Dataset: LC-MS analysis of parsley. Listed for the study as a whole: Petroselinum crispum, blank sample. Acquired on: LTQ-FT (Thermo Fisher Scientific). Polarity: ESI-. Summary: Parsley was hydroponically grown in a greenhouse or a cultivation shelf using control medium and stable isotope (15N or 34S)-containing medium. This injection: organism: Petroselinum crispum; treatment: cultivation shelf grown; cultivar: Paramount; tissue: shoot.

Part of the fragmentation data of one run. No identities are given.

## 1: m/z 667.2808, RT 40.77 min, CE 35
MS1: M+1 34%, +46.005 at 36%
614.747 <582>; 614.174 <943>; 600.553 <192>; 597.846 <161>; 563.840 <604>; 562.959 <774>; 562.660 <276>; 562.206 <208>; 562.141 <245>; 561.204 <649>
560.326 <598>; 559.453 <342>; 559.392 <172>; 528.920 <169>; 528.757 <236>; 520.101 <227>; 519.854 <209>; 517.722 <999>; 517.602 <200>; 516.737 <286>
516.237 <443>; 515.871 <194>; 515.738 <236>; 486.267 <189>; 485.874 <205>; 480.173 <336>; 415.430 <236>; 251.258 <340>

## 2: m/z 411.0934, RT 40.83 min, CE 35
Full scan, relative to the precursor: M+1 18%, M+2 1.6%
398.161 <420>; 398.001 <592>; 392.685 <588>; 374.957 <999>; 370.329 <527>; 332.085 <804>; 332.012 <462>; 279.899 <445>; 279.798 <580>; 279.323 <470>
279.242 <822>; 273.133 <530>; 251.262 <450>; 224.806 <514>; 224.791 <612>; 216.277 <437>; 208.975 <499>; 183.094 <672>; 139.893 <466>; 139.884 <539>
137.050 <622>; 137.044 <417>; 123.982 <395>; 123.972 <460>

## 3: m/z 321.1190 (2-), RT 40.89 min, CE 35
614.745 <356>; 614.187 <447>; 612.650 <403>; 538.202 <192>; 519.586 <269>; 519.218 <898>; 518.839 <339>; 518.466 <419>; 518.099 <439>; 517.723 <999>
517.353 <247>; 502.514 <334>; 497.013 <188>; 483.726 <614>; 483.076 <343>; 482.104 <496>; 481.140 <396>; 480.178 <318>; 479.854 <338>; 368.517 <496>
345.482 <342>; 261.134 <978>; 247.050 <225>; 161.046 <268>; 152.025 <187>; 144.545 <185>; 133.399 <185>; 98.267 <190>

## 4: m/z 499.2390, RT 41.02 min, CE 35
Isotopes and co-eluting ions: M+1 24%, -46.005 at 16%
483.723 <999>; 482.311 <268>; 481.137 <822>; 481.022 <226>; 419.944 <271>; 341.300 <409>; 301.135 <392>; 300.999 <317>; 205.911 <290>; 205.881 <228>
198.762 <303>; 153.186 <328>; 153.168 <266>; 132.150 <246>; 132.145 <222>

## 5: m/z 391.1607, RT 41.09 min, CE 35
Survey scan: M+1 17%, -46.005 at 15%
345.155 <999>

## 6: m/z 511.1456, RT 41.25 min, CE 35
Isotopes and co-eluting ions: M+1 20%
503.966 <84>; 503.549 <96>; 502.519 <195>; 493.228 <540>; 483.726 <276>; 481.792 <181>; 481.141 <273>; 480.493 <261>; 475.207 <206>; 451.219 <881>
451.067 <100>; 422.491 <82>; 422.435 <80>; 393.810 <101>; 379.234 <999>; 335.293 <112>; 335.268 <77>; 335.208 <715>; 335.028 <83>; 202.176 <109>
198.238 <99>; 198.232 <89>; 198.194 <118>; 138.022 <76>; 137.907 <94>; 137.901 <76>

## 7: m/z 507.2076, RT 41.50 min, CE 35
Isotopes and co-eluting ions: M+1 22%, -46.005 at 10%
503.854 <81>; 487.579 <99>; 487.428 <69>; 463.219 <999>; 460.658 <130>; 435.907 <122>; 420.703 <78>; 396.999 <81>; 348.181 <73>; 286.882 <115>
263.233 <158>; 229.041 <66>; 228.993 <67>; 207.823 <102>; 207.801 <92>; 179.927 <99>; 178.134 <91>; 155.971 <67>; 155.960 <70>; 141.024 <78>

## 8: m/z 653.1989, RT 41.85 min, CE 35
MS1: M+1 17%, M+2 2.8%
614.200 <492>; 612.653 <657>; 610.570 <475>; 563.842 <409>; 563.397 <210>; 562.962 <818>; 562.502 <265>; 562.078 <973>; 561.852 <160>; 560.325 <483>
526.189 <242>; 526.042 <159>; 520.722 <390>; 520.220 <384>; 519.217 <999>; 518.839 <193>; 518.473 <225>; 517.838 <174>; 517.351 <307>; 517.097 <193>
516.969 <205>; 480.177 <357>; 479.855 <184>; 409.249 <337>; 368.756 <156>; 333.122 <178>; 309.303 <180>; 189.070 <170>

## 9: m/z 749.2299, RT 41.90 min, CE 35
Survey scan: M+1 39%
685.463 <217>; 614.747 <999>; 612.654 <556>; 563.841 <279>; 562.957 <469>; 562.078 <975>; 560.765 <530>; 540.714 <223>; 540.302 <281>; 537.674 <281>
520.848 <205>; 520.221 <269>; 519.972 <247>; 519.217 <805>; 518.849 <309>; 516.977 <807>; 516.738 <278>; 483.729 <373>; 481.139 <546>; 463.322 <265>
458.304 <380>; 451.910 <223>; 444.360 <206>; 432.262 <207>; 425.199 <286>; 249.173 <202>; 234.028 <203>; 207.025 <213>

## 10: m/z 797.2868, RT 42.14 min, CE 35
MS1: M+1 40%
756.268 <204>; 750.995 <245>; 750.214 <642>; 746.918 <176>; 714.966 <204>; 688.939 <218>; 688.755 <275>; 614.746 <437>; 613.707 <329>; 610.572 <527>
563.842 <732>; 562.080 <999>; 561.645 <232>; 561.198 <579>; 560.323 <602>; 538.810 <214>; 538.748 <179>; 520.082 <240>; 519.965 <241>; 519.216 <705>
518.984 <234>; 502.220 <174>; 495.930 <174>; 495.683 <231>; 398.806 <188>; 370.882 <243>; 350.745 <201>; 264.196 <182>

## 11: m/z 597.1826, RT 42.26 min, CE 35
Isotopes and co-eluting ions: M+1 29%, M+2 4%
594.066 <263>; 564.454 <151>; 564.143 <127>; 561.194 <450>; 552.838 <131>; 519.217 <999>; 518.957 <160>; 518.843 <263>; 518.096 <349>; 517.594 <135>
517.484 <145>; 516.977 <712>; 516.751 <141>; 494.912 <235>; 481.139 <360>; 480.969 <138>; 428.250 <160>; 424.362 <189>; 400.657 <129>; 372.829 <183>
340.221 <155>; 321.281 <140>; 307.104 <176>; 247.090 <133>; 247.074 <133>; 230.204 <126>; 171.893 <148>; 171.857 <138>

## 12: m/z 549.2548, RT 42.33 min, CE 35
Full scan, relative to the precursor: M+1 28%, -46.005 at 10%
520.729 <320>; 520.550 <148>; 520.353 <287>; 520.217 <138>; 519.949 <155>; 519.597 <200>; 519.463 <268>; 519.217 <999>; 518.961 <186>; 518.845 <450>
518.468 <388>; 518.337 <155>; 518.092 <226>; 517.722 <870>; 517.489 <140>; 517.090 <178>; 516.867 <144>; 516.744 <138>; 481.137 <404>; 480.499 <373>
479.852 <345>; 450.514 <296>; 448.290 <134>; 448.205 <175>; 379.667 <172>; 234.854 <141>; 144.113 <156>; 144.082 <170>

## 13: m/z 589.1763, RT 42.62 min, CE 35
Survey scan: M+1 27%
565.360 <159>; 565.012 <186>; 563.840 <319>; 562.266 <186>; 561.200 <497>; 519.216 <930>; 518.969 <183>; 518.837 <449>; 518.708 <163>; 518.099 <220>
517.483 <250>; 516.978 <999>; 500.035 <152>; 483.072 <498>; 480.178 <323>; 448.545 <334>; 438.415 <166>; 432.121 <525>; 404.447 <162>; 396.971 <269>
360.722 <181>; 332.102 <196>; 287.328 <207>; 281.313 <239>; 246.279 <279>; 208.800 <166>; 163.875 <258>; 151.989 <157>

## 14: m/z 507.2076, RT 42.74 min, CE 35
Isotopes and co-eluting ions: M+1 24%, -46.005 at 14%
480.228 <859>; 480.175 <779>; 466.752 <750>; 466.567 <999>; 447.546 <574>; 380.273 <520>; 380.201 <660>; 379.108 <669>; 366.086 <535>; 366.037 <628>
355.803 <711>; 355.779 <701>; 345.250 <496>; 337.366 <545>; 280.170 <501>; 262.797 <565>; 262.745 <637>; 254.121 <616>; 254.097 <489>; 239.820 <648>
238.852 <695>; 211.259 <863>; 211.186 <833>; 211.154 <561>; 165.970 <578>; 163.138 <505>; 163.130 <788>; 135.903 <645>

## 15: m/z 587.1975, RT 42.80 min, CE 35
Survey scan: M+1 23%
563.962 <305>; 563.839 <779>; 561.199 <738>; 560.769 <620>; 560.330 <999>; 559.460 <582>; 535.102 <270>; 521.090 <263>; 520.982 <307>; 520.850 <266>
520.720 <470>; 520.585 <292>; 518.095 <375>; 517.722 <509>; 517.601 <368>; 489.970 <298>; 482.103 <739>; 481.026 <308>; 480.927 <286>; 474.716 <304>
474.459 <461>; 394.834 <468>; 284.999 <404>; 274.875 <304>; 265.067 <288>; 243.178 <313>; 222.048 <328>; 221.992 <269>

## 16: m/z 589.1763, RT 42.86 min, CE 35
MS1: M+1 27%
563.836 <466>; 563.504 <253>; 562.957 <879>; 561.634 <435>; 560.764 <281>; 560.329 <367>; 547.202 <490>; 546.988 <180>; 529.670 <205>; 529.588 <186>
520.723 <474>; 518.842 <594>; 518.089 <272>; 517.967 <205>; 517.859 <200>; 517.722 <999>; 484.382 <340>; 483.722 <460>; 480.499 <454>; 480.171 <213>
442.181 <396>; 425.215 <198>; 413.876 <183>; 411.397 <315>; 325.165 <235>; 287.144 <202>; 230.286 <218>; 211.059 <196>

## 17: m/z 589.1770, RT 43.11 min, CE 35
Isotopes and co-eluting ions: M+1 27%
562.077 <759>; 561.204 <723>; 560.989 <177>; 559.452 <265>; 530.736 <201>; 521.473 <353>; 521.233 <194>; 521.089 <156>; 520.990 <146>; 520.853 <200>
519.218 <999>; 519.120 <147>; 517.723 <454>; 516.733 <319>; 484.922 <166>; 483.076 <504>; 482.218 <159>; 482.106 <358>; 480.179 <300>; 480.025 <171>
443.307 <178>; 428.988 <142>; 422.967 <168>; 391.668 <149>; 354.825 <199>; 307.158 <130>; 235.872 <184>; 163.178 <141>

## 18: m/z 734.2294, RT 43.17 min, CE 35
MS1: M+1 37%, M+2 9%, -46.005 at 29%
677.026 <228>; 675.763 <296>; 612.653 <376>; 607.158 <944>; 606.158 <369>; 565.147 <999>; 563.840 <273>; 563.136 <124>; 562.963 <312>; 562.078 <298>
560.326 <231>; 559.464 <197>; 547.138 <320>; 526.980 <149>; 519.218 <367>; 518.840 <132>; 518.469 <238>; 518.087 <153>; 479.861 <216>; 463.165 <182>
425.204 <141>; 377.098 <126>; 371.051 <128>; 370.863 <128>; 271.051 <231>; 270.049 <581>; 269.046 <710>; 263.222 <123>

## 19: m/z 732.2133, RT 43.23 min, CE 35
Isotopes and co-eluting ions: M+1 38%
605.152 <999>; 563.141 <942>; 562.078 <45>; 561.201 <21>; 545.131 <223>; 519.216 <36>; 518.844 <21>; 462.162 <146>; 269.046 <630>

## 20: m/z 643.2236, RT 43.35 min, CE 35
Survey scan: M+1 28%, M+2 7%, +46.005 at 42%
614.570 <334>; 611.595 <309>; 611.112 <323>; 577.604 <340>; 572.718 <256>; 565.603 <191>; 562.894 <293>; 562.080 <999>; 560.330 <656>; 537.242 <231>
519.217 <868>; 518.848 <502>; 518.098 <358>; 516.855 <212>; 516.232 <366>; 516.026 <185>; 498.225 <491>; 483.074 <466>; 466.275 <575>; 428.168 <183>
405.928 <218>; 405.866 <300>; 405.836 <245>; 405.440 <231>; 394.843 <360>; 341.122 <230>; 337.654 <204>; 325.162 <326>

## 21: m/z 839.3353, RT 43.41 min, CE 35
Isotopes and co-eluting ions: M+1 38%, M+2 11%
807.315 <999>; 789.653 <198>; 779.316 <775>; 770.950 <113>; 750.207 <312>; 748.655 <176>; 677.017 <239>; 634.354 <109>; 612.651 <384>; 610.575 <256>
562.961 <188>; 562.079 <623>; 561.635 <119>; 560.337 <226>; 520.219 <162>; 519.339 <109>; 519.218 <554>; 518.844 <244>; 517.722 <228>; 517.354 <245>
493.230 <109>; 483.726 <209>; 479.852 <266>; 448.271 <172>; 448.181 <113>; 434.429 <112>; 416.208 <183>; 387.856 <113>

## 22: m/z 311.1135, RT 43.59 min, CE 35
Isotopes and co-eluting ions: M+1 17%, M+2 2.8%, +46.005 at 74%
307.984 <349>; 307.916 <286>; 293.088 <789>; 283.060 <571>; 283.016 <243>; 267.794 <321>; 251.093 <999>; 239.785 <299>; 238.035 <364>; 223.991 <309>
203.817 <392>; 188.041 <386>; 143.986 <225>; 143.965 <223>; 122.062 <229>; 121.985 <243>; 121.981 <232>; 80.886 <278>

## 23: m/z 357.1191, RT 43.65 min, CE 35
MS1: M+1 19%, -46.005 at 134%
342.367 <325>; 342.271 <245>; 296.078 <999>; 280.234 <232>; 267.199 <356>; 254.134 <305>; 225.945 <297>; 176.213 <397>; 145.957 <230>; 145.942 <257>
145.930 <265>; 136.940 <248>; 117.085 <231>; 115.140 <245>; 115.135 <397>; 115.129 <290>; 95.855 <250>

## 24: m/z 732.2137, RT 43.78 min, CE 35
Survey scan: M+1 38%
677.117 <163>; 677.033 <485>; 628.794 <185>; 628.700 <154>; 614.748 <999>; 611.435 <153>; 610.575 <345>; 593.146 <355>; 592.970 <163>; 562.957 <793>
562.070 <309>; 560.766 <181>; 560.329 <425>; 559.301 <198>; 557.882 <242>; 540.123 <164>; 519.218 <675>; 519.006 <204>; 515.229 <151>; 506.424 <195>
502.497 <266>; 425.192 <204>; 421.928 <154>; 421.885 <156>; 395.453 <159>; 299.056 <442>; 253.270 <211>; 247.165 <161>

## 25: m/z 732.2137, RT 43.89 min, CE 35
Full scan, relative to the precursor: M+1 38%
691.467 <383>; 615.733 <259>; 614.750 <578>; 613.831 <222>; 612.655 <999>; 611.605 <391>; 562.078 <995>; 561.206 <685>; 539.253 <223>; 539.000 <267>
527.374 <238>; 521.468 <420>; 519.593 <357>; 519.221 <882>; 518.962 <252>; 518.472 <607>; 517.355 <280>; 501.927 <239>; 483.729 <528>; 480.177 <252>
464.325 <211>; 429.336 <301>; 322.330 <260>; 321.895 <235>; 291.018 <217>; 230.822 <225>; 205.791 <246>; 200.194 <245>

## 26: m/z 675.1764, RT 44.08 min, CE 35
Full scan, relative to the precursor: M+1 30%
614.743 <593>; 614.170 <852>; 610.582 <532>; 563.796 <198>; 562.956 <876>; 562.076 <833>; 561.629 <311>; 561.198 <764>; 560.925 <216>; 560.329 <475>
538.743 <339>; 519.337 <192>; 519.216 <907>; 517.781 <195>; 517.721 <999>; 516.980 <436>; 516.224 <420>; 511.353 <182>; 482.107 <421>; 481.900 <198>
460.280 <242>; 455.107 <215>; 434.243 <363>; 417.134 <267>; 402.392 <246>; 330.788 <185>; 330.773 <211>; 223.762 <232>

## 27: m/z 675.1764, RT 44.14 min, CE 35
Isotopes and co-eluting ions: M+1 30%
673.033 <21>; 669.155 <20>; 631.195 <42>; 614.169 <110>; 610.573 <51>; 587.200 <158>; 561.200 <68>; 560.748 <45>; 519.220 <77>; 517.724 <81>
517.597 <30>; 516.980 <78>; 483.726 <66>; 425.150 <48>; 386.670 <21>; 383.135 <999>; 316.164 <23>; 307.085 <41>

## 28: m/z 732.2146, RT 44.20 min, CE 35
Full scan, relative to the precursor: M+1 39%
677.026 <253>; 620.733 <90>; 605.155 <343>; 602.438 <88>; 563.425 <96>; 563.142 <999>; 562.959 <256>; 562.077 <181>; 561.907 <88>; 545.133 <577>
544.874 <90>; 544.569 <95>; 540.947 <91>; 518.844 <119>; 518.474 <120>; 518.098 <143>; 517.720 <145>; 517.609 <126>; 517.345 <162>; 515.126 <119>
492.482 <150>; 483.728 <217>; 483.078 <197>; 450.512 <161>; 352.824 <98>; 269.046 <283>; 248.163 <93>; 229.133 <89>

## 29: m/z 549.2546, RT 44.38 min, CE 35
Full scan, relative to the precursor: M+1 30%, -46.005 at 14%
538.528 <453>; 522.387 <346>; 519.218 <999>; 517.722 <781>; 517.597 <238>; 517.350 <499>; 512.995 <328>; 512.833 <186>; 502.498 <330>; 394.842 <325>
394.820 <221>; 357.892 <288>; 357.845 <217>; 354.095 <363>; 340.271 <238>; 340.217 <200>; 265.228 <211>; 259.051 <200>; 259.038 <239>; 258.977 <253>
228.020 <195>; 208.060 <170>; 208.001 <269>; 153.808 <268>

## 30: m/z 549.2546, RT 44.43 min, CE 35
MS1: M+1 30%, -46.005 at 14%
538.179 <253>; 518.842 <616>; 517.719 <999>; 517.472 <180>; 517.169 <151>; 516.976 <864>; 507.430 <145>; 502.285 <246>; 502.185 <160>; 489.461 <143>
489.421 <190>; 489.225 <159>; 481.038 <172>; 394.842 <171>; 394.820 <224>; 394.711 <186>; 367.046 <364>; 306.808 <166>; 306.737 <155>

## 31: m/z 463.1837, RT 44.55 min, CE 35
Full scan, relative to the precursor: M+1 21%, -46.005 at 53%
331.176 <999>; 301.036 <39>; 293.088 <30>; 193.035 <72>; 191.056 <24>; 161.045 <59>; 149.046 <27>

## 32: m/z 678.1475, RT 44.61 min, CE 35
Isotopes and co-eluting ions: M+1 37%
673.226 <355>; 638.750 <205>; 612.395 <160>; 612.022 <193>; 610.575 <415>; 599.823 <243>; 579.924 <186>; 564.295 <340>; 562.961 <999>; 562.515 <342>
562.300 <162>; 562.079 <947>; 561.647 <304>; 561.201 <613>; 560.331 <437>; 529.712 <165>; 516.980 <336>; 516.875 <171>; 516.813 <214>; 484.383 <311>
483.734 <321>; 482.434 <259>; 482.109 <323>; 480.817 <218>; 470.993 <206>; 470.778 <192>; 315.910 <165>; 308.663 <181>

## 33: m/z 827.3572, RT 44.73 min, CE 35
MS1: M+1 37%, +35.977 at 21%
789.640 <462>; 781.411 <296>; 751.780 <433>; 750.219 <999>; 748.646 <555>; 747.110 <412>; 709.564 <254>; 690.906 <330>; 677.029 <575>; 674.485 <498>
673.228 <696>; 671.979 <302>; 620.371 <279>; 614.749 <576>; 614.172 <696>; 610.578 <494>; 561.203 <535>; 560.315 <567>; 519.593 <327>; 516.977 <292>
502.532 <258>; 483.729 <604>; 483.077 <525>; 481.784 <258>; 450.508 <392>; 394.811 <258>; 387.101 <262>; 269.058 <282>

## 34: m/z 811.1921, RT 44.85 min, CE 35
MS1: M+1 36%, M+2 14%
750.216 <851>; 620.874 <233>; 620.602 <207>; 615.801 <257>; 615.598 <231>; 614.748 <635>; 614.201 <981>; 610.566 <362>; 562.075 <853>; 561.626 <341>
561.197 <418>; 559.883 <351>; 559.447 <274>; 518.968 <180>; 517.722 <999>; 517.351 <201>; 517.184 <219>; 492.013 <215>; 491.954 <195>; 490.014 <219>
483.727 <645>; 480.178 <276>; 480.029 <183>; 479.855 <330>; 450.516 <355>; 408.941 <190>; 364.951 <204>; 336.828 <217>

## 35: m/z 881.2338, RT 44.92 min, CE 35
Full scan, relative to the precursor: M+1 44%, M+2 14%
843.112 <781>; 750.217 <865>; 709.853 <301>; 675.542 <286>; 673.225 <602>; 614.747 <840>; 613.713 <393>; 612.647 <535>; 562.526 <257>; 561.204 <876>
560.761 <351>; 539.368 <258>; 538.644 <249>; 523.007 <281>; 522.786 <224>; 521.109 <231>; 520.982 <265>; 517.722 <999>; 517.516 <229>; 516.978 <402>
502.510 <439>; 483.728 <280>; 479.853 <643>; 442.443 <234>; 386.387 <272>; 325.157 <465>; 308.382 <216>; 259.925 <229>

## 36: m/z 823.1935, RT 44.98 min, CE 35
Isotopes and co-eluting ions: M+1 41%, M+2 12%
787.698 <217>; 750.217 <639>; 729.132 <198>; 674.487 <380>; 673.228 <629>; 648.375 <186>; 614.746 <871>; 614.191 <678>; 612.723 <171>; 600.582 <193>
600.306 <280>; 562.511 <195>; 560.327 <581>; 560.173 <169>; 559.449 <235>; 520.215 <271>; 520.091 <255>; 519.217 <999>; 519.105 <188>; 516.977 <684>
483.726 <407>; 481.985 <172>; 480.460 <190>; 460.975 <196>; 447.432 <175>; 394.834 <304>; 388.375 <198>; 244.862 <171>

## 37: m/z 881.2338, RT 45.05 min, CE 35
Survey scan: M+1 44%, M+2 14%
789.632 <322>; 748.647 <478>; 743.551 <187>; 702.477 <182>; 701.901 <209>; 674.496 <333>; 674.316 <311>; 615.801 <552>; 613.697 <203>; 562.856 <200>
562.672 <214>; 562.521 <231>; 561.201 <841>; 545.628 <379>; 517.068 <223>; 516.982 <999>; 482.102 <470>; 473.926 <231>; 473.427 <348>; 460.537 <216>
425.202 <454>; 352.158 <295>; 335.018 <205>; 334.952 <218>; 284.046 <217>; 274.875 <198>; 274.843 <204>; 255.801 <190>

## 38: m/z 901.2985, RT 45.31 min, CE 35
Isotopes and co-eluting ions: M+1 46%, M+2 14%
857.346 <224>; 856.748 <205>; 846.081 <582>; 845.099 <306>; 789.645 <356>; 750.217 <718>; 673.236 <361>; 648.053 <216>; 566.174 <206>; 563.846 <467>
562.955 <747>; 560.328 <566>; 547.117 <205>; 520.976 <187>; 520.717 <257>; 519.220 <999>; 518.843 <408>; 517.723 <845>; 517.597 <243>; 503.370 <186>
483.727 <230>; 453.247 <195>; 422.495 <180>; 404.375 <321>; 325.161 <351>; 313.024 <236>; 313.007 <204>; 312.933 <184>

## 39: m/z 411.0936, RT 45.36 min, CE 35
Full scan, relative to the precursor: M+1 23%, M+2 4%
367.104 <999>

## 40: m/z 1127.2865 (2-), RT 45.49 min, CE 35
1682.202 <512>; 1548.326 <519>; 1184.011 <254>; 1124.146 <392>; 1018.786 <262>; 967.431 <719>; 966.130 <324>; 964.842 <805>; 962.260 <417>; 843.120 <653>
841.162 <260>; 750.213 <720>; 749.429 <206>; 698.201 <245>; 673.220 <572>; 562.961 <493>; 562.077 <999>; 560.328 <455>; 519.220 <426>; 518.101 <211>
517.474 <265>; 516.979 <775>; 516.859 <220>; 496.370 <224>; 483.730 <334>; 459.647 <233>; 419.843 <275>; 325.155 <415>

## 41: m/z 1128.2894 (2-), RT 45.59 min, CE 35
1860.572 <464>; 1842.376 <385>; 1682.234 <454>; 1548.227 <574>; 1167.705 <227>; 967.435 <576>; 966.129 <271>; 964.836 <873>; 962.243 <469>; 910.159 <318>
751.786 <370>; 750.209 <595>; 677.025 <832>; 674.495 <548>; 673.230 <484>; 612.652 <999>; 611.079 <254>; 610.573 <592>; 519.219 <523>; 516.981 <616>
496.297 <224>; 481.136 <493>; 480.177 <414>; 475.304 <282>; 425.176 <319>; 368.497 <344>; 345.471 <425>; 325.142 <346>

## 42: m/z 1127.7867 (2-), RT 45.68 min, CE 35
1346.233 <180>; 967.430 <374>; 964.833 <747>; 962.259 <669>; 962.026 <168>; 961.410 <176>; 959.689 <635>; 846.078 <344>; 843.106 <606>; 750.213 <403>
748.656 <468>; 615.796 <397>; 614.744 <688>; 614.178 <517>; 612.651 <446>; 593.308 <171>; 563.141 <218>; 562.955 <327>; 560.764 <349>; 560.622 <229>
537.590 <220>; 520.714 <151>; 519.957 <169>; 519.213 <999>; 518.679 <162>; 518.469 <390>; 517.721 <764>; 345.481 <275>

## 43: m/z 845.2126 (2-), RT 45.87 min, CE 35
1690.067 <380>; 1548.391 <414>; 1127.671 <569>; 1124.147 <320>; 1120.622 <714>; 1118.872 <270>; 967.445 <269>; 964.831 <276>; 962.250 <604>; 959.699 <327>
843.107 <670>; 750.214 <999>; 673.230 <430>; 671.959 <308>; 669.406 <599>; 614.747 <791>; 614.200 <364>; 563.840 <422>; 562.954 <310>; 562.080 <964>
517.723 <900>; 516.978 <301>; 502.538 <356>; 483.721 <366>; 482.750 <283>; 450.508 <365>; 345.498 <278>; 307.108 <275>

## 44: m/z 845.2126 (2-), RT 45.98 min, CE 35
1625.098 <220>; 1548.330 <570>; 1542.122 <245>; 1127.666 <465>; 1124.151 <315>; 1122.374 <360>; 1120.614 <410>; 1025.032 <278>; 967.435 <874>; 964.862 <259>
962.250 <999>; 959.881 <259>; 843.115 <532>; 750.225 <365>; 742.241 <193>; 701.337 <357>; 675.352 <190>; 673.240 <435>; 610.574 <224>; 562.958 <546>
519.217 <496>; 518.848 <236>; 518.481 <203>; 518.099 <230>; 517.604 <267>; 394.848 <369>; 345.492 <358>; 325.832 <195>

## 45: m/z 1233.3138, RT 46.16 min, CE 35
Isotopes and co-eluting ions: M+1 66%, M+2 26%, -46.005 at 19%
1158.711 <324>; 1125.906 <393>; 1124.132 <635>; 1122.392 <414>; 1121.210 <300>; 1120.649 <999>; 1118.850 <273>; 1105.537 <302>; 1044.920 <376>; 1043.015 <247>
962.268 <585>; 960.308 <243>; 959.705 <495>; 959.331 <224>; 870.990 <246>; 750.217 <856>; 673.230 <680>; 614.751 <986>; 614.191 <973>; 613.697 <298>
613.356 <245>; 611.614 <380>; 610.572 <823>; 562.080 <605>; 560.751 <316>; 560.325 <632>; 530.973 <254>; 438.005 <229>

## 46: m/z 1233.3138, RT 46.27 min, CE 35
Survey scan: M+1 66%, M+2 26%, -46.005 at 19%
1127.644 <481>; 1125.908 <384>; 1124.116 <534>; 1122.385 <434>; 967.431 <702>; 966.139 <320>; 964.838 <999>; 962.268 <826>; 960.962 <264>; 959.697 <541>
911.204 <327>; 843.114 <648>; 789.658 <571>; 690.305 <247>; 614.748 <583>; 614.174 <774>; 610.577 <415>; 563.833 <410>; 562.957 <896>; 562.077 <910>
561.201 <480>; 560.328 <607>; 530.969 <202>; 519.585 <231>; 519.216 <887>; 518.838 <260>; 518.102 <299>; 516.981 <766>

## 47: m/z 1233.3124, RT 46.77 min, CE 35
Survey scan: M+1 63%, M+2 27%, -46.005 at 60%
1108.224 <175>; 967.661 <175>; 967.432 <449>; 964.852 <504>; 962.251 <391>; 921.291 <324>; 847.082 <419>; 843.111 <999>; 789.665 <412>; 750.217 <710>
748.651 <433>; 746.352 <230>; 690.965 <389>; 614.749 <559>; 563.840 <422>; 562.957 <728>; 562.520 <208>; 562.077 <727>; 561.201 <482>; 560.183 <180>
519.218 <914>; 518.835 <345>; 516.977 <697>; 508.323 <194>; 506.312 <181>; 502.515 <226>; 482.848 <185>; 383.734 <289>

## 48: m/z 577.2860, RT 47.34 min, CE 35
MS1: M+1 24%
563.843 <515>; 562.959 <779>; 562.658 <160>; 562.077 <812>; 561.200 <488>; 560.326 <438>; 531.023 <359>; 508.868 <175>; 502.518 <280>; 502.465 <162>
493.813 <165>; 485.182 <999>; 483.728 <304>; 483.077 <333>; 482.432 <277>; 481.140 <445>; 479.856 <269>; 479.378 <147>; 439.483 <186>; 397.122 <161>
388.918 <148>; 358.143 <147>; 337.738 <153>; 325.161 <270>; 250.066 <162>; 206.209 <212>; 161.184 <163>; 156.984 <166>

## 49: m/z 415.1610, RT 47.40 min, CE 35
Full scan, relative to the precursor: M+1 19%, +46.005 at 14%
413.233 <789>; 413.119 <999>; 413.037 <499>; 394.981 <791>; 394.818 <507>; 375.795 <593>; 375.708 <506>; 373.847 <603>; 373.808 <628>; 365.334 <519>
356.951 <784>; 347.675 <544>; 345.383 <503>; 311.223 <655>; 280.966 <629>; 280.926 <606>; 280.882 <705>; 223.058 <547>; 186.123 <642>; 177.835 <504>
174.934 <587>; 174.923 <534>; 174.905 <632>; 154.024 <578>; 145.920 <522>; 137.071 <626>; 131.061 <704>; 104.944 <521>

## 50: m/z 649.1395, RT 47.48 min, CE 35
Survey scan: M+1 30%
614.746 <714>; 610.568 <448>; 570.178 <177>; 564.053 <212>; 563.841 <571>; 562.958 <719>; 562.515 <324>; 561.161 <189>; 561.059 <250>; 560.773 <399>
560.324 <326>; 559.460 <356>; 520.219 <251>; 519.968 <200>; 519.217 <999>; 518.835 <211>; 518.670 <196>; 518.463 <206>; 517.083 <174>; 502.534 <427>
501.013 <221>; 482.980 <165>; 482.430 <462>; 450.227 <173>; 394.845 <385>; 251.268 <194>; 184.191 <196>; 184.139 <191>

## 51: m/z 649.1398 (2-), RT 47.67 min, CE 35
1224.292 <197>; 1124.138 <789>; 1120.628 <438>; 1118.835 <201>; 967.426 <494>; 966.540 <243>; 966.157 <214>; 962.249 <920>; 847.076 <356>; 789.663 <487>
750.510 <218>; 750.209 <745>; 690.959 <296>; 671.976 <442>; 562.075 <999>; 561.199 <414>; 520.716 <335>; 519.597 <257>; 518.838 <552>; 517.719 <763>
517.595 <212>; 502.518 <362>; 480.815 <207>; 475.736 <213>; 471.017 <281>; 345.483 <405>; 310.422 <219>; 169.520 <203>
